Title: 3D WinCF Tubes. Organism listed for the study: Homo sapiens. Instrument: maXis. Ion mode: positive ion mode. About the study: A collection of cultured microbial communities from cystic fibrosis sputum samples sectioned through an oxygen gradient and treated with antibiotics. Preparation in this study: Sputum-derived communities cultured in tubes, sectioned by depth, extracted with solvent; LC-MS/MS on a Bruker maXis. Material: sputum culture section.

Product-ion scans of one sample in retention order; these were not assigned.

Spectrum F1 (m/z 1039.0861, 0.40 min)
DOMINANT	118.0862
MINOR	101.0581, 103.0618, 664.6274, 758.3212, 922.0045
TRACE	923.0067

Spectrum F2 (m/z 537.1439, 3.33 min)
DOMINANT	223.0268, 241.0396
MAJOR	205.0184, 224.0350, 371.0802
MINOR	140.0780, 242.0401, 259.0497, 370.0739, 389.0936

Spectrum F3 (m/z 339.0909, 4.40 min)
DOMINANT	189.0235, 207.0336, 225.0434
MINOR	136.0398, 145.1510, 147.9803, 163.0060, 165.0220, 165.9924, 203.0687

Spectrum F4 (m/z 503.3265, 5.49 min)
DOMINANT	244.1705, 260.1644
MINOR	96.0886, 128.0732, 176.0197, 201.0038, 214.9138, 245.1779, 256.0335, 447.0364

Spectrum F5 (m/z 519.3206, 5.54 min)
DOMINANT	260.1666
MAJOR	261.1698
MINOR	136.0400, 147.0036, 156.8846, 246.9606, 332.9861, 394.1022, 410.1683, 468.2630

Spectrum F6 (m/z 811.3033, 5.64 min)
DOMINANT	425.1376, 426.1400
MAJOR	427.1391
MINOR	160.0449, 186.0807, 244.1289, 364.8895, 425.1954, 577.9124, 649.8337

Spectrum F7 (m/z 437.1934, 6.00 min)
DOMINANT	437.1934
MINOR	84.0821, 125.0740, 135.0749, 196.8960, 203.0690, 213.1134, 303.1195, 305.0052, 326.7188

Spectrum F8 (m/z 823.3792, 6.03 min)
DOMINANT	437.1947
MAJOR	438.1962
MINOR	133.0953, 135.0125, 176.0642, 199.1758, 218.0957, 436.4886, 437.2397, 474.9716

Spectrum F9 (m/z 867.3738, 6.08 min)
DOMINANT	453.1700
MAJOR	437.1957, 454.1715
MINOR	158.1070, 176.0642, 438.3694, 455.1707, 456.1675, 622.6936
TRACE	208.0221

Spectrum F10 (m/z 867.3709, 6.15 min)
DOMINANT	453.1675
MAJOR	454.1703
MINOR	437.1915, 455.1678
TRACE	303.9019, 456.1674

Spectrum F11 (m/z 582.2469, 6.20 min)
DOMINANT	437.1919
MINOR	110.1001, 177.0521, 275.0182, 329.0259, 377.1729, 420.9327, 434.3374, 438.1967, 458.9622

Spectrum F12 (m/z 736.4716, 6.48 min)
DOMINANT	437.1954
MAJOR	438.1985
MINOR	105.1103, 184.0763, 204.0873, 338.9033, 359.0393, 365.2280, 369.2966, 437.3091

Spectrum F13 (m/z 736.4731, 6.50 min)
DOMINANT	437.1953
MAJOR	438.1970
MINOR	132.9921, 135.0033, 184.0723, 292.9481, 324.1547, 436.0046, 440.2090, 616.9728

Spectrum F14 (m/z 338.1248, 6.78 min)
DOMINANT	202.0317
MAJOR	91.0565, 190.0316, 191.0416, 204.0449, 216.0458, 217.0459, 244.0836, 291.1205
MINOR	249.0491

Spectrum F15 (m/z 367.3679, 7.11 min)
DOMINANT	190.0325, 207.0358
MAJOR	132.0457, 162.0353
MINOR	101.0435, 130.0624, 162.0555, 170.9633, 188.9224, 205.1134

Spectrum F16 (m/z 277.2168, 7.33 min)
DOMINANT	149.0227
MAJOR	150.0264
MINOR	91.0527, 93.0725, 115.0499, 121.0283, 149.0617, 188.0682, 210.9711, 275.1532

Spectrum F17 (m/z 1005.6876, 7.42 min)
DOMINANT	524.3724
MAJOR	525.3736
MINOR	104.1059, 184.0782, 268.7547, 465.2441, 526.3777, 527.3818, 546.3587, 547.3497

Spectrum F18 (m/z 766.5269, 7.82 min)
DOMINANT	184.0736
MINOR	178.1116, 195.0054, 343.2239, 358.2484, 491.4181, 590.4825, 609.4999, 625.5208, 763.5040

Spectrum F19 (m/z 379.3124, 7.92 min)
DOMINANT	379.3111
MAJOR	182.0844
MINOR	107.0490, 149.0835, 184.0740, 190.9195, 191.0404, 195.0970, 288.1936, 355.2145

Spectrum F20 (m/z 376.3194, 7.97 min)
DOMINANT	182.0853, 195.0945
MAJOR	105.0694, 108.0530, 135.0471, 140.0501, 196.1017, 202.1041, 336.1872, 371.3084

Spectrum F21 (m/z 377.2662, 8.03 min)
DOMINANT	80.9509, 121.0298, 135.0840, 151.0976, 173.0699, 182.0887, 184.0714, 213.1131, 331.2795
MAJOR	141.0539

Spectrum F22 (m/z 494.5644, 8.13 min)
DOMINANT	494.5667
MAJOR	111.0656, 359.3283
MINOR	184.0738, 242.2840, 258.0849, 350.2486, 369.0853, 455.3059, 491.8048

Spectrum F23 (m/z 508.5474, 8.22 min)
DOMINANT	508.5451
MINOR	119.9171, 137.1272, 184.2091, 225.0849, 249.8995, 266.1602, 284.2935, 385.3431, 451.3418

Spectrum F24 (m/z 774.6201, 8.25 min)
DOMINANT	184.0738
MINOR	128.0774, 185.0772, 341.9359, 496.4144, 604.5334, 632.5801, 633.5814, 634.5786, 771.6208

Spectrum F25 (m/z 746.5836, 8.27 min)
DOMINANT	184.0747
MAJOR	603.5301, 605.5491
MINOR	550.5001, 575.4974, 576.5193, 604.5369, 606.5564, 648.6082, 744.5408

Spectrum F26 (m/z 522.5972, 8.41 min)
DOMINANT	522.5972
MINOR	132.1086, 181.9550, 238.0209, 257.2398, 348.3661, 366.3680, 383.3580, 467.2608, 520.2609

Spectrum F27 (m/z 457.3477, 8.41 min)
DOMINANT	457.3482
MAJOR	117.0629, 144.0820, 382.3571
MINOR	98.0960, 127.9469, 140.0288, 174.1485, 188.0737, 344.1653

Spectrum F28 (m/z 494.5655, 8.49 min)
DOMINANT	494.5617
MINOR	85.1003, 104.0144, 231.0978, 242.2502, 307.1095, 319.2197, 322.3778, 363.1822, 453.3023

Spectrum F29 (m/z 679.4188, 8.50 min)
DOMINANT	679.4189
MINOR	116.0693, 168.0364, 184.0772, 438.2904, 502.3674
TRACE	109.0970, 276.2228, 477.0967, 488.5009

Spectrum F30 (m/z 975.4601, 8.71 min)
DOMINANT	637.3051, 659.2888
MAJOR	335.2181, 638.3124, 654.3281, 655.3318, 660.2846
MINOR	334.1696, 341.1940, 342.3010
